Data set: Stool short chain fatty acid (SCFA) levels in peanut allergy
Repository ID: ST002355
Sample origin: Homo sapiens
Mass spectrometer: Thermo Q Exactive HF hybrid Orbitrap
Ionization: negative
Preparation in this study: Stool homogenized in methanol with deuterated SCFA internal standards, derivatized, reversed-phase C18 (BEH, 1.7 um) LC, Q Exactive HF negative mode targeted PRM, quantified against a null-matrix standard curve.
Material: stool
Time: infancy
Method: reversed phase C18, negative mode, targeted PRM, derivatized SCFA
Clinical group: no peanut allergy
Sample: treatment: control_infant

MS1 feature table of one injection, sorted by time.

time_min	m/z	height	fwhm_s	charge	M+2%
4.47	242.8762	6.5e3	8	-	-
4.47	188.9072	1.6e4	51	-	-
4.47	178.9937	8.6e3	55	-	-
4.47	215.9266	8.1e3	2	-	-
4.47	226.9114	7.9e3	20	-	-
4.47	420.9076	7.2e3	11	-	-
4.47	435.8950	6.0e3	2	-	-
4.48	301.8784	7.6e3	3	-	-
4.48	199.8992	2.3e4	1	-	-
4.48	222.9837	1.3e4	49	-	-
4.48	373.9058	1.2e4	41	-	-
4.48	154.8978	1.2e4	23	-	-
4.48	353.8569	9.1e3	4	-	-
4.48	239.0150	9.0e3	77	-	-
4.48	154.9229	7.5e3	2	-	-
4.48	433.8376	6.6e3	2	-	-
4.49	160.9755	1.8e4	171	-	-
4.49	411.8556	8.5e3	3	-	-
4.49	208.9534	6.9e3	4	-	-
4.49	264.9289	6.7e3	2	-	-
4.49	174.9335	6.3e3	7	-	-
4.49	425.1325	1.5e4	4	-	-
4.49	354.9579	1.3e4	41	-	-
4.49	173.1179	1.0e4	33	-	-
4.49	387.8766	6.6e3	5	-	-
4.49	293.8853	2.7e4	58	-	-
4.49	174.9141	2.4e4	5	-	-
4.49	199.0021	1.0e4	20	-	-
4.49	168.9055	9.9e3	9	-	-
4.49	303.9324	7.7e3	3	-	-
4.49	290.9717	7.1e3	4	-	-
4.49	186.8877	6.9e3	2	-	-
4.49	270.9490	6.7e3	3	-	-
4.49	324.9087	6.5e3	10	-	-
4.50	207.0509	8.9e3	12	-	-
4.50	158.8924	7.4e3	3	-	-
4.50	254.9418	5.6e3	10	-	-
4.50	235.8618	2.2e4	6	-	-
4.50	289.0243	1.3e4	2	-	-
4.50	171.9405	7.4e3	9	-	-
4.50	240.9249	7.3e3	5	-	-
4.50	189.0166	6.1e3	2	-	-
4.51	180.9292	1.2e4	5	-	-
4.51	284.9549	7.7e3	9	-	-
4.51	401.8835	7.6e3	3	-	-
4.51	271.9023	7.1e3	20	-	-
4.51	167.8361	6.9e3	7	-	-
4.51	231.8538	6.2e3	5	-	-
4.51	402.8995	9.4e3	71	-	-
4.51	183.9127	8.9e3	31	-	-
4.51	255.9222	7.4e3	12	-	-
4.51	209.9291	6.9e3	12	-	-
4.51	177.9404	6.5e3	2	-	-
4.51	357.8580	5.2e3	2	-	-
4.52	343.8942	8.5e3	51	-	-
4.52	327.8602	4.7e3	3	-	-
4.52	199.8994	2.2e4	2	-	-
4.52	266.0899	9.6e3	4	-	-
4.52	223.9180	8.4e3	14	-	-
4.52	187.9341	7.8e3	31	-	-
4.52	250.8844	7.7e3	10	-	-
4.52	282.8802	7.7e3	25	-	-
4.52	481.8775	7.0e3	4	-	-
4.52	201.8948	5.6e3	2	-	-
4.52	208.9735	5.2e3	3	-	-
4.52	300.9198	8.1e3	8	-	-
4.52	389.8924	7.2e3	7	-	-
4.52	234.7616	6.4e3	3	-	-
4.52	422.9457	5.4e3	2	-	-
4.52	437.9101	5.3e3	4	-	-
4.53	222.8859	8.4e3	7	-	-
4.53	192.9707	6.9e3	8	-	-
4.53	261.9145	6.3e3	3	-	-
4.53	164.0347	6.0e3	4	-	-
4.53	179.9022	5.0e3	3	-	-
4.53	215.9265	7.6e3	4	-	-
4.53	326.1000	7.1e3	4	-	-
4.53	366.9313	6.6e3	2	-	-
4.53	210.9294	6.0e3	3	-	-
4.54	353.8574	8.1e3	4	-	-
4.54	344.9796	7.8e3	5	-	-
4.54	162.9819	7.0e3	4	-	-
4.54	278.8537	6.8e3	6	-	-
4.54	351.9175	6.6e3	3	-	-
4.54	287.9192	7.7e3	8	-	-
4.54	320.8718	6.8e3	5	-	-
4.54	168.9233	6.4e3	5	-	-
4.54	324.9430	4.6e3	3	-	-
4.55	199.8992	2.1e4	2	-	-
4.55	408.1897	1.0e4	7	-	-
4.55	283.9546	6.6e3	3	-	-
4.55	154.9458	6.5e3	5	-	-
4.55	186.8876	6.3e3	3	-	-
4.55	189.8886	6.1e3	4	-	-
4.55	218.9634	5.3e3	7	-	-
4.55	281.8552	5.3e3	2	-	-
4.55	420.9075	5.1e3	2	-	-
4.55	174.9134	1.8e4	2	-	-
4.55	151.0117	6.1e3	3	-	-
4.55	155.0706	5.3e3	5	-	-
4.56	174.9152	2.3e4	5	-	-
4.56	293.0616	1.7e4	4	-	-
4.56	303.9326	7.5e3	4	-	-
4.57	292.8707	5.4e3	3	-	-
4.57	164.8355	4.7e3	3	-	-
4.57	285.9274	5.2e3	2	-	-
4.58	165.9300	5.7e3	4	-	-
4.58	265.9281	5.5e3	6	-	-
4.58	211.9143	5.4e3	3	-	-
4.58	172.9820	1.4e4	40	-	-
4.58	174.0016	1.1e4	38	-	-
4.58	353.8576	9.9e3	2	-	-
4.58	180.9306	8.4e3	2	-	-
4.58	180.0410	7.6e3	4	-	-
4.58	357.8579	7.1e3	3	-	-
4.58	203.8441	5.8e3	3	-	-
4.59	162.8384	1.6e4	48	-	-
4.59	423.8437	8.1e3	14	-	-
4.59	277.9371	7.9e3	12	-	-
4.59	249.9423	7.4e3	11	-	-
4.59	208.0726	6.6e3	28	-	-
4.59	207.9758	5.6e3	3	-	-
4.59	213.8875	5.0e3	3	-	-
4.59	199.8992	2.0e4	2	-	-
4.59	363.8765	5.8e3	3	-	-
4.60	223.9022	1.6e4	32	-	-
4.60	189.0529	1.1e4	27	-	-
4.60	281.8553	7.2e3	5	-	-
4.60	155.0343	5.7e3	2	-	-
4.60	174.9966	2.4e4	8	-	-
4.60	181.0159	1.2e4	8	-	-
4.60	207.9843	1.0e4	8	-	-
4.60	310.1163	8.4e3	3	-	-
4.60	341.9062	6.9e3	8	-	-
4.60	243.0106	6.4e3	8	-	-
4.60	168.9197	5.7e3	7	-	-
4.60	226.8977	5.6e3	9	-	-
4.60	250.9159	5.6e3	1	-	-
4.60	384.8757	5.4e3	7	-	-
4.61	235.9905	2.2e4	8	-	-
4.61	199.8993	1.8e4	2	-	-
4.61	168.9051	7.1e3	4	-	-
4.61	365.9028	6.8e3	8	-	-
4.61	261.9145	4.8e3	2	-	-
4.61	322.0798	8.0e3	1	-	-
4.61	220.9128	6.0e3	2	-	-
4.61	160.9148	5.9e3	2	-	-
4.61	437.9102	5.6e3	3	-	-
4.61	242.8875	5.5e3	1	-	-
4.61	353.8574	8.0e3	9	-	-
4.61	188.9488	7.6e3	12	-	-
4.61	438.8747	7.2e3	23	-	-
4.61	209.0665	6.5e3	5	-	-
4.61	338.8596	5.5e3	4	-	-
4.61	456.8797	5.5e3	2	-	-
4.62	292.9873	2.1e4	48	-	-
4.62	204.9665	2.0e4	85	-	-
4.62	240.9248	6.7e3	11	-	-
4.62	174.8867	5.5e3	2	-	-
4.62	390.8926	5.1e3	2	-	-
4.62	151.0118	6.9e3	4	-	-
4.62	481.8775	5.5e3	3	-	-
4.62	433.8375	5.4e3	3	-	-
4.63	185.0064	1.0e4	44	-	-
4.63	198.9223	8.3e3	4	-	-
4.63	161.8934	6.8e3	6	-	-
4.63	211.9143	6.7e3	2	-	-
4.63	252.8837	6.6e3	3	-	-
4.63	352.9201	4.8e3	2	-	-
4.63	203.8442	6.8e3	2	-	-
4.63	290.9716	6.4e3	2	-	-
4.64	216.9372	5.6e3	2	-	-
4.64	200.9403	4.8e3	1	-	-
4.64	460.8579	5.7e3	5	-	-
4.64	155.0307	1.0e4	36	-	-
4.64	354.8966	8.5e3	25	-	-
4.64	182.9881	5.7e3	11	-	-
4.64	164.8355	5.7e3	3	-	-
4.65	174.9142	2.4e4	5	-	-
4.65	235.8616	2.1e4	5	-	-
4.65	160.8414	1.6e4	38	-	-
4.65	207.8778	9.9e3	6	-	-
4.65	189.8886	7.8e3	2	-	-
4.65	185.0427	7.6e3	23	-	-
4.65	305.8612	6.9e3	13	-	-
4.65	228.9637	5.9e3	4	-	-
4.65	167.8362	5.9e3	3	-	-
4.65	181.9265	5.3e3	1	-	-
4.65	227.9668	5.1e3	6	-	-
4.65	393.8502	4.8e3	5	-	-
4.65	166.9073	2.4e4	78	-	-
4.65	199.8992	1.9e4	6	-	-
4.65	363.8895	8.5e3	43	-	-
4.65	215.9265	6.6e3	7	-	-
4.65	168.9197	6.3e3	2	-	-
4.65	356.9415	5.8e3	3	-	-
4.65	218.9634	5.5e3	3	-	-
4.66	340.0792	2.1e4	3	-	-
4.66	169.0501	7.8e3	39	-	-
4.66	207.0510	7.2e3	17	-	-
4.66	362.9417	7.1e3	7	-	-
4.66	249.9051	6.6e3	4	-	-
4.66	159.8862	6.1e3	7	-	-
4.66	233.0432	5.3e3	2	-	-
4.66	189.0165	6.9e3	7	-	-
4.66	182.9455	6.8e3	18	-	-
4.66	231.9556	5.6e3	2	-	-
4.67	166.0137	1.1e4	7	-	-
4.67	323.9388	8.3e3	71	-	-
4.67	303.9325	6.6e3	5	-	-
4.67	391.8888	6.1e3	17	-	-
4.67	297.9199	4.9e3	4	-	-
4.67	234.7617	7.4e3	3	-	-
4.67	199.0973	7.0e3	2	-	-
4.67	401.8833	6.2e3	4	-	-
4.67	395.9619	5.7e3	4	-	-
4.67	379.8401	5.5e3	9	-	-
4.67	347.9428	5.5e3	3	-	-
4.67	316.8968	4.8e3	1	-	-
4.67	222.9195	4.6e3	3	-	-
4.68	158.8924	7.1e3	9	-	-
4.68	365.9028	4.9e3	1	-	-
4.68	265.9282	8.1e3	5	-	-
4.68	226.9007	8.1e3	13	-	-
4.68	267.9092	6.3e3	3	-	-
4.68	186.8876	5.5e3	4	-	-
4.68	196.9467	1.1e4	46	-	-
4.68	186.9336	7.2e3	14	-	-
4.68	284.9549	6.0e3	5	-	-
4.68	213.8875	5.1e3	5	-	-
4.69	162.9819	6.7e3	11	-	-
4.69	344.9797	5.9e3	10	-	-
4.69	197.8896	5.3e3	6	-	-
4.69	244.8883	5.3e3	3	-	-
4.69	174.9968	2.3e4	7	-	-
4.69	366.9312	6.5e3	1	-	-
4.69	227.9668	6.1e3	3	-	-
4.69	433.8375	5.9e3	11	-	-
4.70	339.9125	9.4e3	6	-	-
4.70	168.9197	7.3e3	3	-	-
4.70	334.8812	6.8e3	10	-	-
4.70	277.9371	5.9e3	2	-	-
4.70	222.8859	5.8e3	8	-	-
4.70	154.9458	5.3e3	4	-	-
4.70	256.9374	5.3e3	4	-	-
4.70	181.0160	1.2e4	6	-	-
4.70	243.0111	6.9e3	7	-	-
4.70	318.8754	6.8e3	2	-	-
4.70	207.9759	6.1e3	11	-	-
4.70	387.8765	5.4e3	4	-	-
4.71	235.9908	2.0e4	7	-	-
4.71	226.8992	8.3e3	4	-	-
4.71	441.8934	5.4e3	4	-	-
4.71	272.9447	5.3e3	4	-	-
4.71	230.9001	4.9e3	3	-	-
4.71	345.8648	8.0e3	31	-	-
4.71	250.8844	7.2e3	32	-	-
4.71	200.9403	5.5e3	6	-	-
4.71	211.9080	5.3e3	2	-	-
4.71	196.9435	5.3e3	7	-	-
4.71	341.8666	5.1e3	2	-	-
4.71	318.9528	5.0e3	3	-	-
4.72	168.9056	7.7e3	9	-	-
4.72	283.9546	7.5e3	7	-	-
4.72	231.8714	6.3e3	7	-	-
4.72	223.9181	4.8e3	3	-	-
4.72	308.9075	4.8e3	4	-	-
4.73	218.9634	6.8e3	3	-	-
4.73	324.9432	5.3e3	5	-	-
4.73	164.0347	4.7e3	3	-	-
4.73	249.9423	5.1e3	6	-	-
4.74	180.8124	8.7e3	16	-	-
4.74	363.8765	6.7e3	7	-	-
4.74	290.9717	5.7e3	2	-	-
4.74	289.8906	5.6e3	4	-	-
4.74	277.9371	5.3e3	3	-	-
4.75	354.0951	1.4e4	3	-	-
4.75	166.0137	7.5e3	6	-	-
4.75	383.8522	7.1e3	9	-	-
4.75	182.9882	5.3e3	4	-	-
4.75	192.9325	6.5e3	8	-	-
4.75	390.8925	5.9e3	3	-	-
4.75	244.9605	4.7e3	4	-	-
4.76	174.9143	2.4e4	5	-	-
4.76	234.7617	6.7e3	6	-	-
4.76	300.9197	6.3e3	23	-	-
4.76	242.8765	6.2e3	12	-	-
4.76	297.9758	5.3e3	2	-	-
4.76	215.9265	7.9e3	20	-	-
4.76	483.8551	6.4e3	12	-	-
4.77	235.8631	1.8e4	5	-	-
4.77	324.9087	6.0e3	12	-	-
4.77	195.9245	5.5e3	4	-	-
4.77	199.8993	1.6e4	4	-	-
4.77	171.9405	7.5e3	14	-	-
4.77	228.9637	7.0e3	8	-	-
4.77	209.9292	6.4e3	4	-	-
4.77	434.8734	5.8e3	4	-	-
4.77	308.9125	5.1e3	5	-	-
4.77	463.8970	5.0e3	1	-	-
4.77	198.9219	5.9e3	2	-	-
4.77	210.9291	5.3e3	7	-	-
4.78	365.9029	6.9e3	9	-	-
4.78	281.8553	6.7e3	22	-	-
4.78	357.8581	5.7e3	2	-	-
4.78	298.1050	2.6e4	4	-	-
4.78	287.9192	6.4e3	2	-	-
4.78	341.9062	6.4e3	16	-	-
4.78	220.9129	5.0e3	4	-	-
4.79	249.9051	6.5e3	11	-	-
4.79	277.9070	5.3e3	2	-	-
4.79	323.9100	5.1e3	2	-	-
4.79	447.9103	5.0e3	2	-	-
4.79	264.8728	6.8e3	3	-	-
4.79	267.9092	5.2e3	8	-	-
4.79	385.8686	5.2e3	2	-	-
4.79	468.8977	4.8e3	2	-	-
4.80	181.0160	1.2e4	6	-	-
4.80	158.8924	7.2e3	7	-	-
4.80	240.9030	5.7e3	2	-	-
4.80	278.8537	5.6e3	6	-	-
4.80	326.1001	7.1e3	3	-	-
4.80	243.0109	6.9e3	6	-	-
4.80	244.8884	6.0e3	4	-	-
4.80	224.8830	4.8e3	3	-	-
4.81	235.9907	1.9e4	6	-	-
4.81	207.9844	9.7e3	12	-	-
4.81	174.9967	2.4e4	6	-	-
4.81	365.8899	1.3e4	5	-	-
4.81	271.9023	9.1e3	8	-	-
4.81	168.9055	7.7e3	8	-	-
4.81	192.9707	7.6e3	33	-	-
4.81	199.9211	6.6e3	20	-	-
4.81	237.9077	6.3e3	15	-	-
4.81	190.9043	6.2e3	3	-	-
4.81	441.8935	5.0e3	3	-	-
4.81	201.8948	4.7e3	2	-	-
4.81	318.9528	7.3e3	23	-	-
4.81	159.8861	7.2e3	15	-	-
4.81	366.8705	6.5e3	6	-	-
4.81	198.9223	6.4e3	5	-	-
4.81	169.0864	6.3e3	6	-	-
4.81	240.9249	6.3e3	5	-	-
4.81	297.8277	6.2e3	4	-	-
4.81	292.8707	5.9e3	9	-	-
4.81	324.9431	5.6e3	2	-	-
4.81	166.0138	5.6e3	2	-	-
4.81	284.9549	5.5e3	3	-	-
4.82	463.8969	5.6e3	2	-	-
4.82	199.8992	1.7e4	4	-	-
4.82	318.8755	8.8e3	15	-	-
4.82	411.8556	7.4e3	17	-	-
4.82	254.9419	6.4e3	21	-	-
4.82	300.9324	5.9e3	5	-	-
4.83	222.9062	8.1e3	40	-	-
4.83	259.9197	7.1e3	24	-	-
4.83	356.9415	6.5e3	8	-	-
4.83	475.8607	6.3e3	7	-	-
4.83	271.9249	6.2e3	2	-	-
4.83	162.9819	5.3e3	4	-	-
4.83	394.8426	4.7e3	2	-	-
4.83	363.8766	5.3e3	4	-	-
4.84	198.8851	5.3e3	5	-	-
4.84	216.9372	4.9e3	2	-	-
4.84	166.0135	7.1e3	2	-	-
4.84	303.9324	5.6e3	3	-	-
4.84	226.9114	7.9e3	6	-	-
4.85	211.9080	5.6e3	2	-	-
4.85	186.8876	5.4e3	1	-	-
4.85	174.9334	5.2e3	7	-	-
4.85	218.9634	4.8e3	4	-	-
4.85	213.8875	6.1e3	5	-	-
4.86	389.8924	8.3e3	37	-	-
4.86	154.9229	6.0e3	9	-	-
4.86	383.8521	5.9e3	7	-	-
4.86	255.9187	4.8e3	3	-	-
4.86	235.8617	1.8e4	13	-	-
4.86	366.8882	9.2e3	22	-	-
4.86	336.8913	6.5e3	3	-	-
4.87	222.9195	6.3e3	1	-	-
4.87	339.9123	9.3e3	4	-	-
4.87	323.9097	5.5e3	3	-	-
4.88	199.8993	1.5e4	3	-	-
4.88	419.8891	5.0e3	5	-	-
4.88	180.8128	8.4e3	13	-	-
4.88	441.8935	5.0e3	5	-	-
4.88	189.8886	4.6e3	4	-	-
4.88	344.9797	7.1e3	3	-	-
4.88	384.8631	6.4e3	6	-	-
4.88	423.8438	6.3e3	15	-	-
4.88	324.9430	6.2e3	3	-	-
4.88	249.9422	5.0e3	4	-	-
4.89	180.8125	8.4e3	5	-	-
4.89	298.1049	7.4e3	2	-	-
4.89	277.9069	7.0e3	6	-	-
4.89	345.8649	6.9e3	33	-	-
4.89	366.9312	6.3e3	4	-	-
4.89	285.9273	5.9e3	5	-	-
4.89	244.9605	5.7e3	8	-	-
4.89	182.9881	5.1e3	3	-	-
